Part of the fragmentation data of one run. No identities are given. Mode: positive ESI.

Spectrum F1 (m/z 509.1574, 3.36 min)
97.0654 (0.054)
127.0374 (0.059)
135.0802 (0.134)
145.0280 (0.064)
145.0636 (0.053)
163.0768 (0.080)
177.0538 (0.337)
219.1402 (0.073)
230.0874 (0.077)
240.0621 (0.064)
247.1301 (0.081)
251.0683 (0.530)
252.0725 (0.151)
259.1101 (0.051)
269.0780 (0.123)
281.0785 (1.000)
282.0823 (0.274)
287.0801 (0.104)
299.0881 (0.184)
315.0739 (0.176)
333.0836 (0.239)
337.0527 (0.078)
348.1058 (0.535)
349.1121 (0.145)
423.1236 (0.061)
507.1479 (0.088)
507.2134 (0.271)
507.2738 (0.077)

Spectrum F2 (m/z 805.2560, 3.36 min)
85.0275 (0.069)
129.0573 (0.066)
153.0166 (0.115)
153.0538 (0.546)
161.0609 (0.062)
167.0742 (0.086)
177.0552 (0.386)
190.0606 (0.057)
195.0324 (0.060)
195.0652 (1.000)
196.0694 (0.110)
205.0136 (0.117)
207.0633 (0.210)
229.0822 (0.114)
281.0705 (0.077)
303.0872 (0.980)
304.0905 (0.093)
317.0670 (0.193)
341.1206 (0.063)
345.0967 (0.075)
369.1241 (0.058)
373.0897 (0.117)
431.1328 (0.076)
449.1435 (0.193)
450.1468 (0.058)
465.1393 (0.154)
497.1486 (0.183)
611.1946 (0.084)

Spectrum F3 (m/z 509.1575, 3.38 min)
121.0644 (0.065)
135.0812 (0.047)
137.0580 (0.056)
177.0543 (0.097)
185.1135 (0.053)
207.0722 (0.055)
240.0650 (0.067)
247.1361 (0.078)
251.0384 (0.056)
251.0697 (0.789)
252.0748 (0.181)
258.1158 (0.099)
259.1108 (0.062)
272.0572 (0.055)
281.0783 (1.000)
282.0883 (0.219)
287.0791 (0.186)
289.0585 (0.102)
299.0896 (0.172)
300.0536 (0.057)
315.0745 (0.179)
333.0827 (0.244)
334.0886 (0.049)
348.1083 (0.889)
349.1105 (0.110)
507.1879 (0.102)
507.2169 (0.143)
507.2917 (0.073)

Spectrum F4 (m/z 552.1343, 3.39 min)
151.0398 (0.048)
167.0726 (0.052)
177.0546 (0.059)
181.0511 (0.044)
207.0643 (0.134)
215.0581 (0.070)
229.0851 (0.042)
243.0526 (0.102)
271.0465 (0.159)
272.0483 (0.042)
285.1103 (0.042)
286.1072 (0.048)
289.0584 (0.347)
301.0733 (0.089)
304.0814 (1.000)
305.0846 (0.214)
306.0878 (0.042)
327.1572 (0.053)
508.1431 (0.045)
549.1218 (0.044)
552.1391 (0.710)

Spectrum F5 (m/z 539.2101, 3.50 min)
207.0666 (0.059)
273.0641 (0.052)
281.0393 (0.040)
281.0795 (0.829)
282.0853 (0.116)
283.0827 (0.039)
284.0919 (0.053)
285.0948 (0.036)
288.0863 (0.072)
299.0916 (0.069)
337.1046 (0.040)
393.1569 (0.047)
435.1609 (0.065)
450.1877 (0.035)
453.1743 (0.496)
454.1732 (0.105)
536.1454 (0.042)
536.2166 (0.058)
537.2173 (0.066)
537.2692 (0.050)
539.2111 (1.000)

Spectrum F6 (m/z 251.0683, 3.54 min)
74.9848 (0.107)
104.0428 (0.060)
131.0515 (0.045)
131.0845 (0.060)
133.0630 (0.039)
147.1119 (0.047)
148.1112 (0.090)
156.0632 (0.049)
162.0654 (0.047)
164.1066 (0.049)
168.0757 (0.057)
173.1385 (0.076)
174.0641 (0.068)
187.1128 (0.074)
191.1839 (0.047)
195.0701 (0.094)
206.1220 (0.029)
215.1131 (0.066)
228.0947 (0.049)
233.0917 (0.090)
233.1548 (0.047)
235.1358 (0.064)
247.0741 (0.099)
251.0695 (1.000)

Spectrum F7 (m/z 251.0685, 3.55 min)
79.0538 (0.065)
97.0282 (0.074)
97.0651 (0.080)
111.0060 (0.116)
129.0161 (0.179)
137.1041 (0.149)
155.0723 (0.110)
161.0918 (0.074)
161.1341 (0.101)
169.9945 (0.095)
179.0022 (0.098)
179.1095 (0.060)
187.1071 (0.051)
193.0078 (0.092)
194.0934 (0.062)
215.1075 (0.092)
215.1817 (0.101)
233.1121 (0.051)
238.1951 (0.048)
241.0840 (0.083)
249.1078 (0.062)
251.0678 (1.000)

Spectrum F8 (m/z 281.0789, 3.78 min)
85.0268 (0.049)
116.0558 (0.048)
119.0519 (0.052)
121.1013 (0.066)
129.0642 (0.045)
139.0018 (0.045)
139.1118 (0.046)
146.0650 (0.045)
159.0332 (0.042)
167.0736 (0.042)
169.0860 (0.039)
170.0686 (0.045)
179.0811 (0.056)
187.0717 (0.046)
188.0732 (0.041)
194.0906 (0.038)
196.1106 (0.049)
207.1211 (0.038)
214.0576 (0.049)
243.0581 (0.042)
251.1263 (0.052)
252.1357 (0.060)
254.1653 (0.049)
265.2013 (0.041)
266.1017 (0.053)
279.1224 (0.042)
279.1479 (0.048)
281.0801 (1.000)

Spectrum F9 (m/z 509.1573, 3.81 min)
137.0940 (0.051)
151.0764 (0.042)
165.0908 (0.559)
166.0931 (0.058)
203.0704 (0.141)
204.0754 (0.071)
212.0458 (0.042)
245.0811 (0.663)
246.0840 (0.119)
251.0692 (0.184)
267.0635 (1.000)
268.0658 (0.110)
281.0789 (0.281)
282.0838 (0.073)
289.0527 (0.116)
299.0906 (0.040)
507.2196 (0.235)

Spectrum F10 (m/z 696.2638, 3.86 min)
119.0476 (0.094)
133.1014 (0.123)
135.0443 (0.078)
145.0296 (0.093)
147.0453 (0.108)
167.0688 (0.133)
175.0394 (0.404)
177.0546 (0.601)
207.0666 (0.780)
208.0697 (0.118)
255.1363 (0.135)
273.1494 (0.500)
274.1498 (0.105)
291.1566 (0.186)
328.1541 (1.000)
329.1585 (0.159)
353.1025 (0.094)
365.1008 (0.082)
367.1252 (0.139)
389.1278 (0.205)
391.1042 (0.301)
447.3003 (0.091)
517.3127 (0.079)
591.3279 (0.091)
609.3503 (0.093)
651.3508 (0.375)
652.3470 (0.105)
696.2725 (0.109)

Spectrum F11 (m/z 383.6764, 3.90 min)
107.0489 (0.015)
136.0747 (0.008)
207.0660 (0.007)
271.0939 (0.010)
287.1249 (0.008)
298.1302 (0.017)
304.1289 (0.014)
313.1370 (0.023)
314.1504 (0.015)
318.1335 (0.007)
320.1655 (0.007)
326.1638 (0.011)
340.1598 (0.009)
346.1632 (0.009)
352.1666 (0.008)
354.6774 (0.013)
360.6748 (0.031)
361.1713 (0.018)
361.6738 (0.013)
368.6711 (0.039)
369.1696 (0.014)
369.6788 (0.029)
370.1806 (0.009)
374.6709 (0.115)
375.1725 (0.064)
375.6835 (0.018)
376.6783 (0.019)
383.6766 (1.000)

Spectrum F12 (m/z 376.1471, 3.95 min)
130.0651 (0.344)
131.0689 (0.061)
170.0602 (0.085)
239.0741 (0.018)
305.0848 (0.019)
312.1184 (0.019)
321.1199 (0.020)
339.1351 (0.014)
362.1473 (0.028)
376.1478 (1.000)

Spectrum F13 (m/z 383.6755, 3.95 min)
122.0281 (0.067)
130.0647 (0.150)
153.0584 (0.050)
173.0723 (0.038)
175.0369 (0.040)
191.0701 (0.055)
215.0759 (0.067)
231.0942 (0.039)
252.0786 (0.069)
257.0491 (0.046)
257.0811 (0.082)
258.0830 (0.045)
267.1263 (0.038)
279.1394 (0.046)
305.1404 (0.046)
313.1487 (0.114)
314.1488 (0.061)
323.0946 (0.102)
327.1332 (0.042)
327.1639 (0.050)
335.0988 (0.039)
355.1201 (0.134)
360.6714 (0.076)
368.6660 (0.086)
374.6784 (0.101)
376.6685 (0.041)
381.2236 (0.084)
383.6738 (1.000)

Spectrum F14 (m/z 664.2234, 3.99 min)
119.0476 (0.049)
121.0657 (0.098)
137.1329 (0.048)
147.0457 (0.054)
159.1190 (0.056)
177.0531 (0.144)
207.0669 (0.101)
235.0712 (0.065)
274.0719 (0.052)
283.0918 (0.050)
284.0599 (0.064)
305.0848 (0.052)
310.0709 (0.266)
325.0984 (0.086)
328.1510 (0.065)
337.1088 (0.093)
339.1211 (0.122)
340.1186 (1.000)
341.1219 (0.186)
355.1118 (0.049)
376.1475 (0.050)
403.1951 (0.084)
404.2087 (0.053)
425.1239 (0.048)
502.1761 (0.189)
503.1657 (0.090)
587.7690 (0.054)
664.2231 (0.343)

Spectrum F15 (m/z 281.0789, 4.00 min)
95.0872 (0.039)
137.1354 (0.046)
168.0847 (0.037)
173.0959 (0.037)
180.0821 (0.088)
181.0872 (0.299)
182.0948 (0.049)
183.1063 (0.040)
184.1116 (0.068)
194.0932 (0.040)
196.0695 (0.037)
196.1116 (0.701)
199.0769 (0.044)
199.2221 (0.057)
220.1336 (0.084)
223.1439 (0.039)
226.1237 (0.039)
231.1003 (0.041)
232.1078 (0.046)
234.0436 (0.044)
234.1209 (0.061)
238.1654 (0.040)
245.2242 (0.048)
246.0705 (0.042)
256.0561 (0.041)
257.1669 (0.040)
262.1037 (0.039)
281.0809 (1.000)

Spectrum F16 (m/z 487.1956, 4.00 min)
127.0392 (0.119)
165.0890 (0.048)
165.1301 (0.087)
183.0790 (0.069)
197.0988 (0.051)
205.0499 (0.064)
209.1320 (0.047)
213.0550 (0.099)
217.0486 (0.058)
219.1125 (0.047)
219.1737 (0.085)
227.0703 (0.086)
229.0500 (0.107)
229.0875 (0.268)
230.0895 (0.073)
243.0997 (0.104)
259.0978 (1.000)
260.0993 (0.220)
295.1630 (0.060)
377.1761 (0.085)
387.1536 (0.078)
395.1906 (0.057)
405.1710 (0.080)
413.1899 (0.161)
441.1952 (0.063)
451.1760 (0.071)
459.2020 (0.053)
487.1966 (0.080)

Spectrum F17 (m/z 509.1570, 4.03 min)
91.0561 (0.068)
135.0817 (0.054)
165.0937 (0.128)
213.0410 (0.047)
225.0726 (0.058)
249.0705 (0.053)
249.1087 (0.044)
251.0680 (0.788)
252.0741 (0.092)
259.0934 (0.059)
269.0749 (0.045)
281.0792 (1.000)
282.0800 (0.309)
283.0937 (0.226)
284.1004 (0.073)
299.0874 (0.226)
300.0971 (0.068)
319.1096 (0.044)
397.1734 (0.052)
446.1938 (0.051)
463.2341 (0.082)
506.2193 (0.056)
507.2242 (0.574)

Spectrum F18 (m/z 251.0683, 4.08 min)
117.0922 (0.120)
127.0441 (0.088)
132.0756 (0.088)
145.0979 (0.079)
147.0524 (0.059)
149.0982 (0.091)
161.0802 (0.057)
181.0885 (0.113)
189.1647 (0.079)
195.0701 (0.049)
249.1144 (0.044)
251.0676 (1.000)

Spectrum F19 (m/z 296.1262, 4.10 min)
81.0677 (0.277)
142.0749 (0.156)
145.1037 (0.156)
146.0598 (0.138)
147.0439 (0.112)
165.0179 (0.147)
175.0384 (0.723)
182.1039 (0.201)
185.1344 (0.317)
191.0340 (0.112)
207.0686 (0.125)
212.0440 (0.116)
219.0799 (0.170)
220.1031 (0.156)
227.0688 (0.241)
231.1050 (0.286)
241.0520 (0.156)
248.0288 (0.286)
248.0637 (0.147)
257.2756 (0.179)
276.2007 (0.116)
277.2155 (0.322)
279.1261 (0.183)
280.1230 (0.161)
283.0930 (0.143)
283.1273 (0.147)
294.1759 (0.152)
296.1235 (1.000)

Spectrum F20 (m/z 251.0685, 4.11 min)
79.0553 (0.087)
81.0729 (0.112)
123.0384 (0.090)
127.0427 (0.112)
134.0603 (0.103)
139.0846 (0.080)
149.0973 (0.119)
175.0418 (0.090)
178.1001 (0.077)
200.1017 (0.074)
203.0828 (0.093)
209.1440 (0.087)
233.1858 (0.106)
235.1134 (0.125)
235.1741 (0.093)
251.0672 (1.000)

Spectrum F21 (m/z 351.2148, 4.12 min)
113.0613 (0.010)
122.0334 (0.008)
159.0816 (0.009)
189.0527 (0.008)
189.0920 (0.009)
222.0382 (0.009)
226.0612 (0.008)
230.0854 (0.009)
237.0488 (0.010)
240.1331 (0.009)
241.1447 (0.010)
252.9791 (0.009)
257.0610 (0.016)
275.2017 (0.012)
283.1755 (0.010)
284.0716 (0.008)
285.1310 (0.010)
293.1535 (0.008)
294.0717 (0.008)
303.9319 (0.010)
313.1082 (0.009)
321.1956 (0.008)
329.0629 (0.009)
332.1330 (0.009)
340.8974 (0.009)
349.1413 (0.176)
349.6534 (0.008)
351.2141 (1.000)

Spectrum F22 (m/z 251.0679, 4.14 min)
107.0758 (0.057)
113.0612 (0.071)
120.0435 (0.062)
121.0998 (0.064)
122.0343 (0.060)
133.1011 (0.059)
135.1128 (0.062)
157.1050 (0.048)
165.0683 (0.050)
189.1665 (0.041)
249.1102 (0.060)
249.2494 (0.044)
251.0685 (1.000)

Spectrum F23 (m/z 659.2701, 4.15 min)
97.0304 (0.330)
145.0638 (0.291)
145.1001 (0.321)
161.0623 (0.456)
165.0883 (0.407)
169.1034 (0.318)
171.1152 (0.330)
175.0747 (0.367)
191.1074 (0.416)
192.1102 (0.459)
205.1228 (0.410)
207.0621 (0.333)
213.1250 (0.303)
215.1062 (0.300)
237.1254 (0.318)
272.0532 (0.309)
273.0607 (0.303)
287.0913 (0.361)
288.0895 (0.333)
391.1899 (0.312)
416.2185 (0.459)
461.3262 (0.789)
475.2318 (0.544)
476.2363 (0.501)
599.2452 (0.419)
613.1170 (0.287)
657.2565 (0.550)
659.2715 (1.000)

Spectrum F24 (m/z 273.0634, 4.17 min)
85.0610 (0.016)
147.1209 (0.017)
159.1155 (0.018)
161.1307 (0.019)
173.0508 (0.015)
181.0616 (0.018)
183.0683 (0.060)
184.0373 (0.038)
202.0457 (0.036)
202.0847 (0.024)
206.1251 (0.022)
211.0629 (0.054)
212.0707 (0.022)
216.0667 (0.093)
217.0741 (0.022)
228.0663 (0.031)
229.0827 (0.030)
230.0426 (0.142)
239.0583 (0.044)
240.0618 (0.034)
244.0634 (0.035)
245.0674 (0.072)
246.0686 (0.022)
256.0712 (0.019)
256.1281 (0.019)
257.0661 (0.070)
271.0923 (0.017)
273.0629 (1.000)

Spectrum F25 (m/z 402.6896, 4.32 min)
91.0547 (0.032)
109.0689 (0.033)
130.0640 (0.115)
147.1157 (0.056)
151.0390 (0.037)
161.0319 (0.039)
165.0899 (0.039)
171.0649 (0.033)
179.0393 (0.032)
187.0930 (0.033)
242.1573 (0.040)
249.0900 (0.032)
254.3205 (0.035)
264.0635 (0.034)
317.6604 (0.070)
326.1027 (0.039)
333.1582 (0.037)
335.1215 (0.033)
338.1596 (0.039)
341.1432 (0.035)
353.1466 (0.035)
353.6511 (0.040)
372.6760 (0.039)
379.1729 (0.034)
382.1849 (0.044)
383.3234 (0.038)
395.7054 (0.048)
402.6902 (1.000)

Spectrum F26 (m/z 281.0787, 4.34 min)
98.0148 (0.068)
115.0765 (0.058)
115.8911 (0.055)
137.0580 (0.071)
144.0955 (0.063)
145.0666 (0.050)
160.1059 (0.050)
161.0087 (0.061)
168.0764 (0.069)
170.1032 (0.083)
172.9850 (0.050)
181.0852 (0.053)
191.0228 (0.050)
195.0756 (0.061)
196.1196 (0.063)
204.0838 (0.060)
208.1152 (0.060)
210.0947 (0.056)
218.0592 (0.058)
219.1009 (0.083)
220.1124 (0.050)
225.1163 (0.073)
238.0718 (0.053)
244.9952 (0.053)
270.0282 (0.079)
279.1006 (0.051)
279.1181 (0.074)
281.0820 (1.000)

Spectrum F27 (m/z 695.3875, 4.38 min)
125.0689 (0.062)
130.0658 (0.104)
155.0815 (0.056)
159.0930 (0.126)
175.0414 (0.063)
177.0513 (0.101)
183.1214 (0.043)
199.1519 (0.044)
207.0670 (0.138)
256.1444 (0.212)
257.1475 (0.088)
258.1187 (0.058)
284.1385 (0.448)
285.1432 (0.083)
353.0971 (0.045)
354.1780 (0.042)
355.1788 (0.320)
356.1783 (0.064)
412.1993 (0.058)
468.2587 (0.056)
483.2354 (0.063)
484.2290 (0.049)
568.3288 (0.045)
582.3050 (0.048)
596.3163 (0.051)
667.3887 (0.086)
668.3967 (0.074)
695.3903 (1.000)

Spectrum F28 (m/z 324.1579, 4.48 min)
105.0335 (0.906)
155.0860 (0.063)
160.0726 (0.071)
165.0713 (0.046)
168.0563 (0.046)
171.0755 (0.071)
183.0787 (0.050)
185.0599 (0.076)
202.0579 (0.044)
202.1232 (0.074)
203.1095 (0.061)
211.0803 (0.057)
213.0526 (0.228)
227.0702 (0.055)
229.0502 (0.092)
239.0705 (0.518)
240.0796 (0.052)
241.0526 (0.237)
253.0820 (0.240)
254.0916 (0.065)
255.0654 (0.223)
259.0951 (0.117)
271.0966 (0.402)
281.0797 (0.364)
282.0774 (0.059)
285.1116 (0.318)
297.1143 (0.299)
324.1596 (1.000)

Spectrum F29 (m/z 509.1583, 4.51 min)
131.0479 (0.047)
134.0616 (0.071)
203.0645 (0.041)
251.0686 (0.587)
252.0749 (0.074)
259.0925 (0.063)
281.0789 (1.000)
282.0805 (0.189)
299.0862 (0.078)
300.0961 (0.078)
506.1594 (0.046)
507.2299 (0.056)

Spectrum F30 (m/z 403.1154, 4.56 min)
123.1168 (0.031)
125.0537 (0.024)
137.0589 (0.027)
155.0826 (0.022)
158.1555 (0.031)
159.0772 (0.027)
159.1189 (0.028)
172.0028 (0.023)
188.1162 (0.024)
189.0537 (0.023)
198.0844 (0.028)
199.1164 (0.030)
226.1651 (0.027)
231.1003 (0.025)
238.1716 (0.025)
252.1124 (0.022)
260.0995 (0.022)
261.1618 (0.023)
265.0423 (0.025)
265.0851 (0.281)
266.0850 (0.027)
310.6684 (0.022)
324.1466 (0.023)
335.1133 (0.033)
394.1093 (0.036)
394.6734 (0.023)
395.0979 (0.041)
403.1154 (1.000)

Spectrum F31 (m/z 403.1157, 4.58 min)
81.9255 (0.074)
107.0486 (0.079)
129.0188 (0.072)
129.0714 (0.069)
134.0593 (0.165)
155.0858 (0.067)
158.0374 (0.081)
175.1330 (0.079)
203.1757 (0.074)
210.0983 (0.088)
236.0787 (0.125)
247.1409 (0.067)
265.0813 (0.206)
266.0785 (0.122)
281.0763 (0.077)
295.1288 (0.064)
316.2619 (0.089)
327.1717 (0.062)
331.1448 (0.077)
334.1206 (0.079)
335.1255 (0.100)
336.1339 (0.076)
344.1450 (0.070)
355.1299 (0.086)
365.1334 (0.062)
390.0896 (0.072)
401.0965 (0.062)
403.1147 (1.000)

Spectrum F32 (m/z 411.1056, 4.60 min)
105.0704 (0.093)
112.0374 (0.135)
123.0399 (0.101)
149.0968 (0.124)
177.0570 (0.114)
181.0939 (0.127)
191.1217 (0.098)
192.0885 (0.135)
223.1103 (0.093)
229.0730 (0.135)
249.1080 (0.116)
251.0878 (0.098)
255.1238 (0.106)
273.0718 (0.101)
286.1284 (0.114)
295.1435 (0.106)
305.1853 (0.095)
313.1449 (0.101)
320.6832 (0.093)
326.1780 (0.095)
341.1934 (0.106)
357.1603 (0.114)
362.1452 (0.122)
381.0613 (0.153)
388.1387 (0.095)
399.0502 (0.095)
409.2667 (0.146)
411.1088 (1.000)

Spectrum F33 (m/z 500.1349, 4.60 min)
95.0866 (0.158)
123.1166 (0.111)
142.0823 (0.154)
189.0573 (0.170)
193.0995 (0.145)
201.0455 (0.141)
205.0984 (0.151)
206.1038 (0.114)
218.1174 (0.224)
229.0835 (0.254)
244.0585 (0.383)
245.0596 (0.269)
245.1320 (0.190)
247.1559 (0.133)
259.0971 (0.847)
261.1683 (0.119)
272.0569 (1.000)
273.0609 (0.664)
279.1744 (0.113)
287.0945 (0.125)
288.1770 (0.113)
326.1057 (0.154)
389.2550 (0.354)
408.2572 (0.137)
433.2346 (0.114)
435.2521 (0.108)
497.2078 (0.302)
500.1350 (0.458)

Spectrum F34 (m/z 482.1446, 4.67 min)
244.0622 (0.223)
245.0644 (0.068)
251.0686 (1.000)
252.0726 (0.177)
253.0723 (0.043)
259.0968 (0.203)
269.0768 (0.059)
272.0564 (0.223)
464.1334 (0.074)
482.1432 (0.460)

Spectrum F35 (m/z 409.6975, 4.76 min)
130.0649 (0.141)
131.0699 (0.012)
133.0918 (0.006)
170.0587 (0.014)
254.1366 (0.006)
316.6610 (0.008)
326.1462 (0.006)
331.6697 (0.017)
338.6599 (0.007)
339.1576 (0.013)
345.1713 (0.021)
345.6675 (0.012)
360.1782 (0.022)
360.6804 (0.019)
367.6962 (0.008)
374.1812 (0.013)
374.6832 (0.006)
381.1942 (0.008)
395.7016 (0.015)
396.2030 (0.010)
396.7010 (0.006)
400.6902 (0.008)
407.2444 (0.008)
409.6975 (1.000)

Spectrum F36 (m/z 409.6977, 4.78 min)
130.0668 (0.062)
143.1003 (0.034)
168.9993 (0.037)
175.0361 (0.029)
181.0664 (0.051)
198.0828 (0.030)
223.0884 (0.035)
229.0533 (0.029)
247.0973 (0.043)
287.0391 (0.034)
288.0997 (0.037)
303.1265 (0.032)
309.1295 (0.030)
311.6676 (0.041)
337.2074 (0.029)
339.6689 (0.045)
343.1332 (0.045)
356.1324 (0.057)
360.1790 (0.066)
374.6852 (0.043)
378.1237 (0.128)
379.1334 (0.058)
380.1140 (0.038)
381.6994 (0.032)
388.6571 (0.034)
401.1228 (0.039)
407.2327 (0.211)
409.6963 (1.000)

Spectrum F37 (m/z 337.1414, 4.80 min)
81.0331 (0.042)
95.0115 (0.068)
97.9913 (0.041)
133.1039 (0.035)
159.1198 (0.035)
171.0812 (0.056)
178.1397 (0.037)
184.0815 (0.039)
193.0881 (0.043)
199.1551 (0.034)
212.0925 (0.035)
221.0814 (0.037)
237.0741 (0.059)
237.0945 (0.053)
243.0883 (0.042)
245.0125 (0.035)
251.0974 (0.046)
255.0735 (0.054)
259.0964 (0.034)
264.0807 (0.096)
265.0586 (0.045)
273.0897 (0.215)
282.0938 (0.748)
283.0980 (0.054)
285.0984 (0.080)
291.0958 (0.101)
294.1031 (0.167)
337.1422 (1.000)

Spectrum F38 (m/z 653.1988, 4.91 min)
308.0931 (0.132)
309.0895 (0.043)
335.0552 (0.061)
365.1001 (0.510)
366.1048 (0.102)
367.0752 (0.075)
380.0844 (0.052)
395.1117 (1.000)
396.1228 (0.246)
397.1259 (0.060)

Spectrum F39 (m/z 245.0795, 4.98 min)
107.0830 (0.030)
131.0493 (0.213)
155.0734 (0.035)
159.0509 (0.037)
161.0525 (0.033)
164.0352 (0.032)
172.0848 (0.029)
177.0556 (0.085)
179.8340 (0.032)
187.0383 (0.074)
188.0750 (0.061)
189.0557 (0.354)
190.0579 (0.115)
195.2376 (0.041)
199.0732 (0.036)
201.0881 (0.039)
203.0658 (0.034)
209.9202 (0.031)
213.0560 (0.039)
213.0883 (0.034)
214.0338 (0.038)
222.0860 (0.069)
223.0767 (0.031)
226.1904 (0.040)
228.0714 (0.075)
229.0874 (0.168)
243.1403 (0.045)
245.0799 (1.000)

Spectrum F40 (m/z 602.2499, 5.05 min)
81.0308 (0.045)
125.0583 (0.035)
145.0282 (0.069)
177.0551 (0.203)
178.0586 (0.020)
243.1725 (0.050)
248.1285 (0.024)
259.0994 (0.038)
265.1564 (0.049)
267.0551 (0.041)
268.0978 (0.021)
270.0417 (0.024)
281.0753 (0.058)
308.0533 (0.030)
310.1087 (0.122)
311.1130 (0.018)
323.0814 (0.020)
324.1215 (0.031)
338.1019 (0.143)
339.1056 (0.064)
345.2411 (0.164)
346.2447 (0.032)
349.1437 (0.068)
488.1682 (0.021)
489.1746 (0.020)
514.1484 (0.051)
515.1569 (0.018)
602.2513 (1.000)

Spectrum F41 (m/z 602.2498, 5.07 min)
81.0308 (0.031)
125.0567 (0.033)
177.0546 (0.208)
178.0577 (0.058)
214.0511 (0.034)
242.0449 (0.039)
243.1735 (0.072)
265.1597 (0.068)
267.0471 (0.032)
282.0785 (0.163)
283.0826 (0.040)
308.0551 (0.035)
310.1080 (0.146)
311.1119 (0.041)
324.1167 (0.038)
338.1011 (0.176)
339.1057 (0.058)
340.1161 (0.071)
343.2171 (0.040)
345.0969 (0.065)
345.2412 (0.136)
349.1396 (0.117)
361.2301 (0.034)
484.0967 (0.030)
488.1685 (0.051)
514.1513 (0.048)
515.1640 (0.041)
602.2490 (1.000)

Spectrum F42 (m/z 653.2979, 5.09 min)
120.0804 (0.146)
135.0552 (0.056)
146.0596 (0.150)
168.0774 (0.059)
207.1164 (0.048)
236.1478 (0.043)
265.1310 (0.049)
269.0906 (0.071)
281.1703 (0.121)
282.1656 (0.049)
293.1221 (0.073)
293.1698 (0.049)
309.1283 (0.055)
321.1130 (0.050)
325.1585 (0.125)
329.1494 (0.085)
395.0705 (0.087)
396.1074 (0.062)
410.1037 (0.109)
425.1214 (1.000)
426.1309 (0.238)
427.1337 (0.176)
443.1198 (0.049)
474.2024 (0.074)
475.2046 (0.072)
635.2711 (0.047)
636.2914 (0.048)
653.2962 (0.347)

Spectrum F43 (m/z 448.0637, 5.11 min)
165.9770 (0.076)
194.0098 (1.000)
195.0112 (0.112)
196.0048 (0.082)
281.0777 (0.298)
282.0803 (0.041)
448.0663 (0.196)

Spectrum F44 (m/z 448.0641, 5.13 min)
165.9788 (0.050)
194.0095 (1.000)
195.0125 (0.131)
200.1080 (0.044)
281.0784 (0.293)
282.0784 (0.044)
448.0665 (0.178)

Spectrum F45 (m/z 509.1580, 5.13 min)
251.0688 (0.476)
252.0712 (0.098)
259.0960 (0.058)
269.0810 (0.060)
270.0787 (0.041)
281.0784 (1.000)
282.0839 (0.229)
283.0793 (0.042)
284.0956 (0.041)
299.0893 (0.188)
436.1976 (0.054)

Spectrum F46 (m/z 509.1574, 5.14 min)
251.0700 (0.526)
252.0700 (0.050)
265.0872 (0.048)
267.0627 (0.045)
281.0803 (1.000)
282.0799 (0.167)
299.0890 (0.151)

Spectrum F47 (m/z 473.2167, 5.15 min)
121.0983 (0.093)
149.0955 (0.087)
159.0510 (0.082)
161.0595 (0.167)
178.1321 (0.085)
189.0554 (0.189)
215.0575 (0.128)
217.1252 (0.101)
229.0885 (0.325)
235.1289 (0.118)
245.0802 (0.164)
263.1424 (0.093)
293.1424 (0.101)
295.1641 (0.098)
314.1225 (0.095)
315.2300 (0.128)
333.1887 (0.109)
349.1780 (0.095)
351.2063 (0.085)
369.2151 (0.123)
413.2719 (0.155)
427.2124 (0.527)
428.2180 (0.216)
429.2223 (0.107)
455.2097 (0.087)
471.1857 (0.091)
471.2342 (0.104)
473.2207 (1.000)

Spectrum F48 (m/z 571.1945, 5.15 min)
123.1196 (0.368)
125.0572 (0.368)
145.1011 (0.216)
181.0921 (0.681)
230.0530 (0.225)
243.1745 (0.485)
254.0466 (0.216)
259.0969 (0.265)
275.0689 (0.270)
308.1664 (0.255)
313.0696 (0.324)
327.1592 (0.265)
337.9972 (0.255)
345.2444 (0.760)
346.2444 (0.216)
368.0116 (0.216)
398.1844 (0.255)
407.1201 (0.230)
423.8501 (0.245)
435.3304 (0.270)
487.1791 (0.260)
523.1992 (0.265)
525.1407 (0.255)
553.1851 (0.402)
562.2105 (0.240)
568.2287 (1.000)
569.2470 (0.471)
569.3929 (0.466)

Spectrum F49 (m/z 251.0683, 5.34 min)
92.0561 (0.012)
99.0410 (0.014)
134.0379 (0.010)
134.0601 (0.076)
151.1317 (0.014)
152.0727 (0.020)
153.1331 (0.014)
155.0621 (0.012)
161.1300 (0.015)
164.0710 (0.014)
174.0767 (0.019)
177.0505 (0.022)
192.0765 (0.013)
194.0913 (0.008)
195.0632 (0.032)
198.1131 (0.010)
203.0647 (0.015)
217.1650 (0.009)
218.0712 (0.021)
219.0099 (0.008)
219.2087 (0.014)
226.0863 (0.009)
227.9679 (0.011)
230.0455 (0.013)
232.1051 (0.012)
248.7332 (0.017)
249.1137 (0.010)
251.0695 (1.000)

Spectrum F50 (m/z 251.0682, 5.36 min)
84.9597 (0.010)
89.0640 (0.028)
99.0430 (0.010)
121.0265 (0.030)
127.0401 (0.017)
134.0596 (0.093)
152.0683 (0.009)
152.1870 (0.019)
163.0231 (0.009)
171.1142 (0.016)
179.0716 (0.020)
191.0071 (0.021)
191.1767 (0.015)
192.0270 (0.013)
192.0916 (0.022)
193.0888 (0.006)
198.2004 (0.014)
205.0380 (0.017)
209.1084 (0.022)
219.0874 (0.018)
234.0337 (0.015)
241.0805 (0.012)
251.0682 (1.000)

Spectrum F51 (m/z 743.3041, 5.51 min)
175.0389 (0.104)
229.0860 (1.000)
230.0892 (0.130)
383.1472 (0.666)
384.1497 (0.169)

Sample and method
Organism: Citrus sinensis
Acquired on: maXis 4G
Preparation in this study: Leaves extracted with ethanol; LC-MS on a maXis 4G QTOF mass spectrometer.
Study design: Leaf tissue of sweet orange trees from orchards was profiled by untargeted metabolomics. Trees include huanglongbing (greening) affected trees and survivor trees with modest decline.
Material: leaf
Method: maXis 4G LC-MS
Extract: ethanol
Project: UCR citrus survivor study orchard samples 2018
